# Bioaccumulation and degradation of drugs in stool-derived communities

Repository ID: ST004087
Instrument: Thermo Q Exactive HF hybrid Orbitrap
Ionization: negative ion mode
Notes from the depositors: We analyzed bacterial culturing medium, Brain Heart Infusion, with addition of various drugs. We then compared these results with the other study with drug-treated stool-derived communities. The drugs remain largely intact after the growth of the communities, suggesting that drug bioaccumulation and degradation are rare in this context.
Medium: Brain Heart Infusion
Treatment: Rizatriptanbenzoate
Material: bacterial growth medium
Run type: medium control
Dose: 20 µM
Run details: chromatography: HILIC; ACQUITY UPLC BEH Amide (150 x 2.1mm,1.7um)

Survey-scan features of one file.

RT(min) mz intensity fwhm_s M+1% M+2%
2.56 272.162 3.9e5 3 - -
2.56 483.022 2.7e5 2 - -
2.56 209.066 2.1e5 2 - -
2.56 326.135 1.4e5 2 - -
2.57 411.199 1.0e6 2 - -
2.57 356.146 7.7e5 4 - -
2.57 381.188 7.7e5 2 - -
2.57 473.208 7.1e5 4 - -
2.57 499.205 7.0e5 2 - -
2.57 305.018 5.7e5 2 - -
2.57 358.199 5.5e5 2 - -
2.57 399.144 4.6e5 2 - -
2.57 370.162 4.4e5 4 - -
2.57 369.214 4.4e5 2 - -
2.57 114.055 4.2e5 5 - -
2.57 443.179 3.7e5 3 - -
2.57 341.183 3.2e5 4 - -
2.57 143.118 2.8e5 2 - -
2.57 338.133 2.8e5 2 - -
2.57 95.013 2.4e5 3 - -
2.57 372.214 1.7e5 3 - -
2.57 427.183 1.4e5 3 - -
2.58 77.024 1.2e6 1 - -
2.58 124.007 1.1e6 2 - -
2.58 284.162 1.1e6 2 - -
2.58 346.162 1.1e6 2 - -
2.58 338.110 1.1e6 1 - -
2.58 77.026 1.1e6 1 - -
2.58 129.032 9.8e5 2 - -
2.58 602.284 9.4e5 3 26 -
2.58 185.056 8.9e5 3 - -
2.58 131.034 8.4e5 4 - -
2.58 132.029 8.3e5 2 - -
2.58 347.047 7.4e5 2 - -
2.58 170.045 6.8e5 2 - -
2.58 326.109 4.5e5 2 - -
2.58 316.188 4.3e5 3 - -
2.58 202.108 4.0e5 3 - -
2.58 167.020 3.7e5 1 - -
2.58 327.131 3.2e5 2 - -
2.58 569.259 3.1e5 2 - -
2.58 171.041 3.0e5 2 - -
2.58 357.215 2.9e5 2 - -
2.58 230.067 2.4e5 2 - -
2.58 217.083 2.1e5 3 - -
2.58 125.024 2.0e5 3 - -
2.58 177.040 1.5e6 8 - -
2.58 87.008 1.4e6 2 - -
2.58 278.981 1.3e6 1 - -
2.58 115.003 1.3e6 2 - -
2.58 144.029 1.2e6 2 - -
2.58 279.099 1.2e6 1 - -
2.58 217.030 1.1e6 2 - -
2.58 332.183 1.1e6 3 - -
2.58 371.266 6.6e5 2 - -
2.58 331.171 5.9e5 1 - -
2.58 204.051 5.9e5 3 - -
2.58 201.051 5.6e5 2 - -
2.58 176.056 4.7e5 2 - -
2.58 242.078 4.5e5 3 - -
2.58 126.019 4.1e5 3 - -
2.58 393.188 4.1e5 4 - -
2.58 445.231 4.0e5 2 - -
2.58 352.151 4.0e5 3 - -
2.58 117.928 3.6e5 3 - -
2.58 416.131 3.5e5 2 - -
2.58 222.077 3.4e5 3 - -
2.58 415.220 3.1e5 4 - -
2.58 207.051 2.6e5 8 - -
2.58 322.141 2.2e5 2 - -
2.58 72.992 1.6e5 2 - -
2.59 440.252 1.5e6 2 - -
2.59 293.115 1.3e6 2 - -
2.59 175.024 1.2e6 2 - -
2.59 85.028 1.2e6 2 - -
2.59 129.019 1.2e6 3 - -
2.59 328.115 1.1e6 2 - -
2.59 344.183 1.1e6 3 - -
2.59 301.152 1.1e6 3 - -
2.59 354.131 9.3e5 2 - -
2.59 583.310 9.3e5 2 20 -
2.59 470.190 5.6e5 2 - -
2.59 271.991 5.5e5 1 - -
2.59 280.989 4.7e5 2 - -
2.59 259.007 4.1e5 2 - -
2.59 406.183 3.3e5 6 - -
2.59 246.062 3.1e5 2 - -
2.59 110.986 2.7e5 2 - -
2.59 427.220 2.0e5 3 - -
2.59 94.994 1.8e5 6 - -
2.60 186.040 1.0e6 2 - -
2.60 112.011 8.1e5 2 - -
2.60 439.220 3.9e5 2 - -
2.60 275.089 3.7e5 2 - -
2.60 264.110 3.6e5 3 - -
2.60 405.029 3.1e5 2 - -
2.60 666.348 1.5e6 2 34 -
2.60 353.157 8.6e5 2 - -
2.60 205.065 8.0e5 2 - -
2.60 228.062 8.0e5 2 - -
2.60 774.333 7.9e5 2 - -
2.60 704.309 5.8e5 2 - -
2.60 335.146 4.5e5 2 - -
2.60 132.066 3.6e5 2 - -
2.60 343.199 3.4e5 3 - -
2.60 486.237 1.7e5 2 - -
2.61 447.192 1.3e6 2 18 -
2.61 188.092 1.2e6 3 - -
2.61 640.332 1.1e6 2 35 -
2.61 435.200 6.3e5 2 - -
2.61 292.131 5.5e5 2 - -
2.61 129.102 2.9e5 3 - -
2.62 302.172 8.6e5 2 - -
2.62 576.234 7.4e5 2 - -
2.62 286.104 4.5e5 3 - -
2.62 104.034 3.9e5 3 - -
2.62 241.081 3.6e5 2 - -
2.62 159.040 3.4e5 2 - -
2.62 333.973 2.7e5 1 - -
2.62 233.078 2.7e5 2 - -
2.62 371.194 1.7e5 6 - -
2.62 174.090 1.5e5 3 - -
2.62 60.765 1.4e5 2 - -
2.62 431.142 1.2e6 2 - -
2.62 475.205 7.8e5 2 - -
2.62 351.105 7.0e5 2 - -
2.62 261.073 5.6e5 2 - -
2.62 329.060 4.8e5 2 - -
2.62 407.167 3.7e5 2 - -
2.62 64.783 2.8e5 3 - -
2.62 283.055 2.8e5 2 - -
2.62 373.123 2.7e5 2 - -
2.62 153.066 2.7e5 2 - -
2.62 327.118 2.6e5 2 - -
2.62 64.782 2.4e5 2 - -
2.62 60.766 2.1e5 2 - -
2.62 244.059 1.5e5 2 - -
2.62 715.280 1.3e5 2 - -
2.63 433.194 4.6e5 2 - -
2.63 854.429 3.6e5 2 81 -
2.63 399.273 2.7e5 3 - -
2.63 443.179 1.3e5 2 - -
2.64 275.071 6.1e5 3 - -
2.64 576.272 3.3e5 2 - -
2.64 277.123 2.6e5 3 - -
2.64 289.160 1.8e5 3 - -
2.65 395.131 6.9e5 3 - -
2.65 435.246 5.7e5 2 - -
2.65 331.113 5.2e5 3 - -
2.65 242.126 4.8e5 2 - -
2.65 439.194 3.8e5 2 - -
2.65 505.198 2.5e5 2 - -
2.65 413.224 2.4e5 4 - -
2.65 365.156 1.9e5 2 - -
2.65 315.093 1.2e6 2 - -
2.65 436.157 9.1e5 2 - -
2.65 209.066 8.9e5 4 - -
2.65 355.199 6.2e5 3 - -
2.65 202.072 4.0e5 2 - -
2.65 187.072 3.5e5 3 - -
2.65 473.226 2.8e5 2 - -
2.65 372.140 2.0e5 3 - -
2.65 364.200 2.0e5 2 - -
2.66 156.066 1.4e6 2 - -
2.66 438.210 1.2e6 2 - -
2.66 354.141 1.1e6 2 - -
2.66 191.011 1.0e6 3 - -
2.66 281.114 9.9e5 2 - -
2.66 130.061 8.8e5 2 - -
2.66 332.183 7.2e5 2 - -
2.66 424.032 6.9e5 2 - -
2.66 454.205 5.1e5 2 - -
2.66 144.030 4.9e5 3 - -
2.66 171.040 4.0e5 2 - -
2.66 223.028 2.9e5 2 - -
2.66 393.152 2.8e5 3 - -
2.66 357.104 2.7e5 1 - -
2.66 313.078 2.6e5 3 - -
2.66 219.051 2.3e5 2 - -
2.66 462.258 2.2e5 2 - -
2.66 96.969 1.9e5 3 - -
2.66 117.074 1.6e5 11 - -
2.66 225.007 1.6e5 6 - -
2.66 72.992 1.3e5 2 - -
2.67 412.220 1.4e6 3 - -
2.67 316.115 1.4e6 2 - -
2.67 348.124 1.3e6 2 - -
2.67 626.298 1.3e6 2 33 -
2.67 227.104 1.3e6 3 - -
2.67 410.131 1.0e6 2 - -
2.67 229.046 1.0e6 2 - -
2.67 387.061 8.1e5 2 - -
2.67 265.094 7.8e5 2 - -
2.67 383.167 7.7e5 2 - -
2.67 262.087 7.6e5 2 - -
2.67 329.183 7.5e5 3 - -
2.67 131.034 7.0e5 2 - -
2.67 367.105 4.7e5 2 - -
2.67 357.251 4.5e5 3 - -
2.67 275.089 3.7e5 3 - -
